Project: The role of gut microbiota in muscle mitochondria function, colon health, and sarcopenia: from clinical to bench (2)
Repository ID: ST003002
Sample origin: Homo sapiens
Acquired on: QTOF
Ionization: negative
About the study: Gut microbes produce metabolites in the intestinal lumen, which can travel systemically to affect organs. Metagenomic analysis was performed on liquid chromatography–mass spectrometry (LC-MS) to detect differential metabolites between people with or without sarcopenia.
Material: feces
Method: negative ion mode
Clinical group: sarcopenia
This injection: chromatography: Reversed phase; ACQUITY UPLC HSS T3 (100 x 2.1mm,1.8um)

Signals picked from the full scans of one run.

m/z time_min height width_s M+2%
302.172 2.20 3.5e2 2 -
169.050 2.21 3.3e2 3 -
116.929 2.21 3.1e2 5 -
232.975 2.22 4.0e2 18 -
97.961 2.22 3.1e2 8 -
195.933 2.22 2.8e2 11 -
186.023 2.24 7.9e2 3 -
168.041 2.24 4.7e2 2 -
201.834 2.24 4.6e2 26 -
187.061 2.24 3.2e2 5 -
229.071 2.24 2.8e2 4 -
142.033 2.25 1.0e3 5 -
355.150 2.25 6.6e2 3 -
344.182 2.25 5.4e2 3 -
111.021 2.25 4.9e2 3 -
115.041 2.25 3.8e2 15 -
384.934 2.26 3.7e2 40 -
313.079 2.26 7.8e2 2 -
59.015 2.26 4.1e2 14 -
206.046 2.27 1.0e3 3 -
209.046 2.27 5.6e2 5 -
223.841 2.27 3.5e2 3 -
983.988 2.27 2.7e2 2 -
227.140 2.28 6.5e2 12 -
393.893 2.28 2.9e2 2 -
227.056 2.29 6.1e2 4 -
433.149 2.29 5.4e2 4 -
210.078 2.29 4.0e2 2 -
388.172 2.29 3.8e2 2 -
415.181 2.30 6.7e2 4 -
124.041 2.31 5.3e2 4 -
184.062 2.31 9.4e2 3 -
280.029 2.31 6.1e2 2 -
110.036 2.32 9.2e2 3 -
293.019 2.32 8.0e2 3 -
194.045 2.32 7.6e2 3 -
138.030 2.32 7.4e2 3 -
136.039 2.32 7.3e2 3 -
389.097 2.32 6.1e2 2 -
315.001 2.32 5.9e2 2 -
258.048 2.32 5.5e2 2 -
371.888 2.32 5.1e2 3 -
1036.992 2.32 2.6e2 6 -
373.886 2.33 7.0e2 3 -
124.052 2.33 6.1e2 2 -
309.045 2.33 5.9e2 3 -
259.081 2.33 3.9e2 7 -
467.140 2.33 3.3e2 2 -
453.198 2.34 6.7e2 5 -
216.124 2.36 6.9e2 2 -
123.045 2.36 6.0e2 4 -
496.130 2.36 3.1e2 2 -
983.989 2.36 2.4e2 4 -
388.171 2.36 5.2e2 3 -
466.193 2.36 4.2e2 3 -
130.943 2.36 3.6e2 6 -
109.030 2.36 3.4e2 5 -
256.097 2.36 3.4e2 3 -
116.050 2.37 6.1e2 4 -
293.113 2.37 5.4e2 3 -
345.107 2.37 4.2e2 2 -
291.099 2.38 3.4e2 3 -
116.929 2.38 3.1e2 7 -
117.055 2.39 5.0e2 3 -
171.066 2.39 3.8e2 4 -
330.166 2.40 5.9e2 11 -
412.128 2.40 3.7e2 2 -
305.891 2.41 9.5e2 3 -
307.889 2.41 8.7e2 3 -
181.992 2.41 8.2e2 5 -
271.912 2.41 7.7e2 3 -
81.035 2.41 7.0e2 4 -
229.155 2.41 6.4e2 4 -
167.034 2.41 5.6e2 3 -
85.066 2.41 3.2e2 3 -
200.030 2.43 1.1e3 3 -
214.880 2.43 2.8e2 3 -
225.076 2.44 4.9e2 2 -
187.061 2.44 3.2e2 3 -
183.066 2.45 3.8e2 4 -
130.943 2.45 3.8e2 10 -
496.128 2.45 3.6e2 4 -
269.066 2.46 8.8e2 4 -
259.129 2.46 6.7e2 4 -
251.057 2.46 4.4e2 7 -
232.975 2.46 4.6e2 36 -
450.144 2.47 6.2e2 3 -
247.108 2.47 5.0e2 2 -
201.888 2.47 3.0e2 6 -
158.082 2.48 4.7e2 7 -
181.050 2.48 4.6e2 3 -
456.208 2.48 3.6e2 2 -
179.058 2.49 1.1e3 3 -
210.900 2.49 3.0e2 6 -
294.145 2.50 5.3e2 2 -
124.891 2.50 3.7e2 16 -
259.082 2.51 6.0e2 4 -
189.858 2.51 4.2e2 94 -
222.077 2.51 8.0e2 3 -
258.052 2.51 7.6e2 3 -
59.015 2.51 3.7e2 10 -
203.833 2.51 2.9e2 3 -
253.119 2.52 5.2e2 2 -
179.841 2.52 4.7e2 38 -
172.098 2.52 4.5e2 3 -
141.017 2.52 3.3e2 6 -
267.936 2.52 2.6e2 3 -
188.035 2.53 1.0e3 4 -
227.055 2.53 9.5e2 5 -
358.197 2.53 3.9e2 2 -
190.054 2.54 8.4e2 3 -
453.198 2.55 7.2e2 4 -
123.045 2.55 3.6e2 4 -
348.109 2.56 5.8e2 2 -
121.029 2.56 3.6e2 4 -
141.056 2.56 3.5e2 3 -
201.802 2.57 4.4e2 18 -
158.847 2.57 3.3e2 5 -
185.046 2.58 5.5e2 12 -
365.134 2.58 4.3e2 2 -
116.929 2.58 3.7e2 3 -
387.017 2.59 7.0e2 3 -
443.125 2.59 3.6e2 4 -
97.960 2.59 2.7e2 3 -
264.089 2.60 3.3e2 3 -
222.952 2.61 4.5e2 56 -
183.066 2.61 3.6e2 3 -
214.880 2.61 2.5e2 8 -
195.069 2.61 3.4e2 3 -
323.077 2.62 3.5e2 2 -
243.172 2.63 7.8e2 3 -
187.061 2.63 6.6e2 3 -
393.892 2.63 3.8e2 6 -
177.845 2.63 3.3e2 29 -
293.114 2.64 5.1e2 2 -
207.088 2.65 5.7e2 2 -
201.888 2.65 3.2e2 8 -
210.901 2.65 3.0e2 4 -
227.056 2.66 8.4e2 3 -
195.933 2.66 3.0e2 12 -
267.090 2.67 5.0e2 2 -
227.103 2.68 4.3e2 3 -
325.007 2.69 6.7e2 3 -
345.109 2.69 4.5e2 2 -
195.053 2.70 3.4e2 4 -
239.102 2.70 7.8e2 3 -
145.051 2.71 5.8e2 3 -
355.103 2.74 5.5e2 4 -
357.214 2.74 5.3e2 3 -
145.862 2.74 3.5e2 40 -
141.017 2.74 3.1e2 7 -
97.961 2.74 2.9e2 7 -
168.887 2.75 9.6e2 35 -
94.031 2.76 6.9e2 2 -
196.061 2.76 4.4e2 2 -
275.112 2.76 4.1e2 5 -
213.076 2.76 3.7e2 3 -
359.077 2.76 3.3e2 2 -
203.093 2.76 2.9e2 6 -
353.195 2.77 5.0e2 2 -
243.171 2.78 1.2e3 3 -
384.934 2.78 3.1e2 6 -
341.891 2.79 4.0e2 2 -
343.889 2.79 4.0e2 2 -
116.929 2.79 3.4e2 21 -
485.108 2.79 3.4e2 11 -
388.117 2.80 4.5e2 2 -
194.045 2.81 8.9e2 3 -
343.199 2.81 7.5e2 5 -
208.062 2.81 6.8e2 3 -
223.063 2.81 6.3e2 3 -
363.941 2.81 3.0e2 5 -
165.020 2.82 5.1e2 16 -
224.826 2.82 4.2e2 40 -
201.802 2.82 3.2e2 9 -
145.051 2.83 8.6e2 3 -
316.187 2.83 6.8e2 3 -
101.061 2.83 5.2e2 3 -
269.914 2.84 3.6e2 12 -
224.056 2.85 5.3e2 2 -
983.991 2.85 2.5e2 3 -
138.056 2.85 1.1e3 3 -
187.098 2.85 4.4e2 37 -
284.114 2.86 7.5e2 2 -
245.094 2.86 5.7e2 4 -
300.193 2.86 4.7e2 2 -
286.177 2.87 6.2e2 3 -
185.083 2.87 2.7e2 4 -
361.092 2.88 5.1e2 3 -
355.103 2.88 2.7e2 4 -
345.148 2.89 1.0e3 3 -
135.046 2.89 5.6e2 11 -
422.072 2.89 4.7e2 7 -
315.087 2.89 4.6e2 4 -
1036.991 2.89 2.8e2 9 -
504.176 2.90 5.1e2 3 -
141.017 2.90 3.4e2 6 -
203.833 2.90 2.7e2 6 -
59.015 2.91 4.2e2 16 -
215.083 2.93 6.2e2 2 -
